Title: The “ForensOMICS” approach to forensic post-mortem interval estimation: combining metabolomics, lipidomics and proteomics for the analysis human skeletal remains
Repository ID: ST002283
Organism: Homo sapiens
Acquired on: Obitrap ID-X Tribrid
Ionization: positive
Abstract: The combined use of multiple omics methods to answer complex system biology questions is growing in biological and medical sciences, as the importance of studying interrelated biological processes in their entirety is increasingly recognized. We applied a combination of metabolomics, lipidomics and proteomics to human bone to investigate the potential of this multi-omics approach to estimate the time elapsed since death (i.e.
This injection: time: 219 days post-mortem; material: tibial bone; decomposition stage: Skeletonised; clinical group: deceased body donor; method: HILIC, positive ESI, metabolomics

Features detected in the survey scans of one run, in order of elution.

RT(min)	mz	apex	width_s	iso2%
10.53	192.024	1.4e5	7	-
10.53	214.006	1.1e5	7	-
10.53	281.993	5.8e4	7	-
10.53	260.123	4.7e4	6	-
10.53	336.946	4.6e4	4	-
10.54	435.195	3.1e4	6	-
10.54	361.059	2.8e4	4	-
10.57	552.350	3.2e4	8	-
10.58	501.244	7.3e4	5	-
10.58	734.519	2.8e4	7	-
10.58	756.532	2.8e4	5	-
10.60	308.121	5.4e4	5	-
10.60	205.118	3.8e4	6	-
10.60	152.947	3.7e4	31	-
10.61	187.107	6.1e4	6	-
10.61	173.460	4.9e4	8	-
10.61	179.063	3.2e4	10	-
10.63	712.506	4.0e4	2	-
10.63	283.187	3.1e4	4	-
10.64	280.091	9.8e4	5	-
10.64	357.176	3.3e4	7	-
10.66	309.116	1.5e5	5	-
10.66	331.098	6.1e4	5	-
10.66	281.121	4.4e4	6	-
10.67	338.142	1.6e5	4	-
10.67	343.160	6.6e4	6	-
10.67	318.165	6.0e4	6	-
10.67	253.010	4.6e4	8	-
10.67	203.102	4.5e4	6	-
10.67	247.057	4.3e4	6	-
10.67	592.753	3.3e4	6	-
10.67	335.962	2.9e4	9	-
10.67	231.028	2.9e4	7	-
10.67	331.160	2.8e4	6	-
10.68	359.091	4.7e4	5	-
10.68	169.058	2.8e4	6	-
10.69	596.711	2.8e4	5	-
10.70	219.097	6.7e4	6	-
10.70	236.079	4.5e4	6	-
10.70	417.221	4.5e4	5	-
10.70	320.997	3.7e4	7	-
10.70	245.993	3.4e4	6	-
10.71	301.150	3.3e4	10	-
10.73	285.203	3.6e4	5	-
10.74	125.986	2.1e5	7	-
10.74	578.077	4.6e4	4	-
10.74	173.462	4.0e4	5	-
10.74	358.171	3.5e4	5	-
10.74	599.378	3.3e4	11	-
10.75	278.080	1.6e5	5	-
10.76	399.187	3.2e4	6	-
10.78	125.986	2.0e5	2	-
10.78	150.013	4.5e4	5	-
10.79	766.883	3.4e4	5	-
10.79	440.213	3.2e4	10	-
10.80	667.979	7.1e4	17	-
10.80	621.391	4.8e4	8	-
10.80	800.057	4.6e4	2	-
10.80	731.958	4.5e4	5	-
10.80	646.467	3.5e4	4	-
10.80	754.754	3.3e4	6	-
10.80	528.405	3.2e4	12	-
10.80	775.482	3.1e4	8	-
10.80	103.955	3.0e4	72	-
10.80	464.298	2.9e4	10	-
10.80	822.070	2.8e4	4	-
10.84	260.123	3.6e4	7	-
10.85	558.265	8.0e4	5	-
10.93	343.161	8.8e4	6	-
10.93	414.198	3.1e4	7	-
10.94	176.102	2.1e5	6	-
10.94	198.084	1.9e5	5	-
10.94	220.066	1.2e5	6	-
10.94	553.260	3.2e4	8	-
10.95	282.036	3.1e4	5	-
10.95	113.071	2.9e4	7	-
10.95	338.143	2.8e4	5	-
10.96	304.149	2.8e4	6	-
11.05	456.208	2.8e4	5	-
11.06	125.986	2.2e5	4	-
11.09	118.086	2.2e5	8	-
11.09	220.150	7.1e4	6	-
11.10	343.874	3.6e4	21	-
11.14	532.008	7.5e4	5	-
11.14	608.943	3.5e4	4	-
11.15	433.092	1.8e5	9	-
11.15	494.810	1.2e5	2	-
11.15	464.021	1.0e5	9	-
11.15	471.794	8.7e4	2	-
11.15	303.883	8.6e4	9	-
11.15	140.995	5.2e4	10	-
11.15	540.956	4.6e4	4	-
11.15	525.991	4.2e4	3	-
11.15	418.016	3.4e4	8	-
11.15	453.784	3.0e4	3	-
11.15	470.810	2.8e4	7	-
11.15	467.029	2.8e4	8	-
11.16	761.133	4.3e4	7	-
11.16	167.078	3.6e4	7	-
11.16	765.177	3.5e4	3	-
